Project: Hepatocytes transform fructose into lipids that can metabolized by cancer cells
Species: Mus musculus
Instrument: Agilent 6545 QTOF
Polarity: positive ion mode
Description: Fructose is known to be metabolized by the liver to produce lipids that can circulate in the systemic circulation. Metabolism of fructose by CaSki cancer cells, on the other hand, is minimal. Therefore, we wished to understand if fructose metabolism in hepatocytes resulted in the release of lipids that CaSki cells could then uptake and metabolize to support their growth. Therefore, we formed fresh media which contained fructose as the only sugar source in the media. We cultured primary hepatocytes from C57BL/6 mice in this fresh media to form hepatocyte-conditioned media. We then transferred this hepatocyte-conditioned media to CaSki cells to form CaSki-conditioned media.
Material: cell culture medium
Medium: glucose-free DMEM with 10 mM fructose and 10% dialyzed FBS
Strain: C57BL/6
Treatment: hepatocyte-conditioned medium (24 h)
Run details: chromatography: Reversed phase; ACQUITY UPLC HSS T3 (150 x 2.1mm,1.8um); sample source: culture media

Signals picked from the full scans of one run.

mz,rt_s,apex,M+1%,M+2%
384.8,76,3.3e3,18,-
485.4,76,2.8e3,30,-
385.3,77,1.7e3,-,-
973.3,78,1.4e3,39,-
1171.3,78,1.0e3,42,-
1149.3,78,1.7e3,37,-
990.4,78,1.4e3,45,-
202.2,78,8.5e2,-,-
995.3,78,6.6e2,-,-
192.2,79,1.8e3,-,-
282.3,79,6.2e2,-,-
258.1,79,3.1e4,8,2
316.2,79,1.0e3,-,-
748.8,79,6.1e2,-,-
192.2,80,5.1e3,-,-
159.1,80,3.1e3,9,-
184.1,80,2.4e3,-,-
194.1,80,1.0e3,-,-
150.1,80,9.9e2,-,-
166.1,80,9.7e2,-,-
239.2,80,9.1e2,-,-
169.1,80,6.7e2,-,-
370.2,80,5.9e2,-,-
175.1,80,3.8e3,-,-
176.1,80,3.0e3,-,-
165.1,80,2.0e3,-,-
169.1,80,1.6e3,-,-
242.9,80,1.4e3,-,-
182.1,80,1.3e3,-,-
185.1,80,1.3e3,-,-
162.1,80,1.2e3,-,-
175.1,80,1.0e3,-,-
198.1,80,6.0e2,-,-
151.1,80,6.0e2,-,-
402.1,80,5.9e2,-,-
203.1,81,9.3e3,8,-
174.1,81,2.3e3,-,-
315.1,81,1.9e3,-,-
476.3,81,1.8e3,-,-
264.9,81,7.1e2,-,-
